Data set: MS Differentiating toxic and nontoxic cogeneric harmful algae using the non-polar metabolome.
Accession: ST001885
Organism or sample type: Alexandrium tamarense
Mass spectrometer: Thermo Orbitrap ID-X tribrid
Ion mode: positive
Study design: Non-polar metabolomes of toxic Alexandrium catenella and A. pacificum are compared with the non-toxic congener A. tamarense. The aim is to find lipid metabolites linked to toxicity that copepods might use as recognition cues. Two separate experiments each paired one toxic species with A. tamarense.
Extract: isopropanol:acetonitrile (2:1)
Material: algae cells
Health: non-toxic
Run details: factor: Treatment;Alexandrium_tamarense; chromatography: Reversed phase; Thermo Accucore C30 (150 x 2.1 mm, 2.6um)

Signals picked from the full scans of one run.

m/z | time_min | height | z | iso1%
880.928 | 3.42 | 1.6e6 | 1 | 65
854.584 | 3.42 | 1.5e6 | - | -
787.693 | 3.42 | 1.4e6 | 1 | 46
512.551 | 3.42 | 5.5e5 | 1 | 48
758.557 | 3.42 | 5.5e5 | 1 | 50
894.944 | 3.42 | 5.2e5 | 1 | 61
835.641 | 3.42 | 3.6e5 | 1 | 50
977.839 | 3.42 | 3.4e5 | - | -
978.843 | 3.42 | 3.4e5 | - | -
652.551 | 3.42 | 3.0e5 | - | -
809.674 | 3.42 | 2.8e5 | 1 | 70
581.431 | 3.42 | 2.9e5 | - | -
748.572 | 3.43 | 2.1e6 | 1 | 40
405.213 | 3.43 | 1.1e6 | - | -
455.468 | 3.43 | 7.1e5 | 1 | 25
616.461 | 3.43 | 4.2e5 | 1 | 31
536.588 | 3.44 | 7.7e5 | 1 | 39
832.557 | 3.45 | 1.4e6 | 1 | 56
857.625 | 3.45 | 1.1e6 | 1 | 61
780.620 | 3.45 | 7.5e5 | 1 | 60
413.266 | 3.45 | 4.0e5 | - | -
1027.841 | 3.45 | 3.7e5 | - | -
576.483 | 3.45 | 3.6e5 | - | -
1256.736 | 3.45 | 3.4e5 | 1 | 52
886.619 | 3.45 | 2.9e5 | 1 | 50
884.555 | 3.46 | 1.3e6 | 1 | 58
631.433 | 3.46 | 1.1e6 | 1 | 52
814.619 | 3.46 | 5.1e5 | - | -
871.533 | 3.46 | 4.9e5 | 1 | 64
642.473 | 3.46 | 3.4e5 | 1 | 51
811.462 | 3.47 | 5.2e5 | - | -
655.433 | 3.47 | 3.8e5 | - | -
1005.860 | 3.47 | 3.7e5 | 1 | 66
894.610 | 3.47 | 3.5e5 | 1 | 59
654.509 | 3.48 | 2.6e6 | 1 | 45
780.599 | 3.48 | 1.9e6 | 1 | 45
950.672 | 3.48 | 4.1e5 | 1 | 64
600.462 | 3.48 | 3.3e5 | - | -
789.479 | 3.49 | 2.9e6 | - | -
724.573 | 3.49 | 1.0e6 | 1 | 51
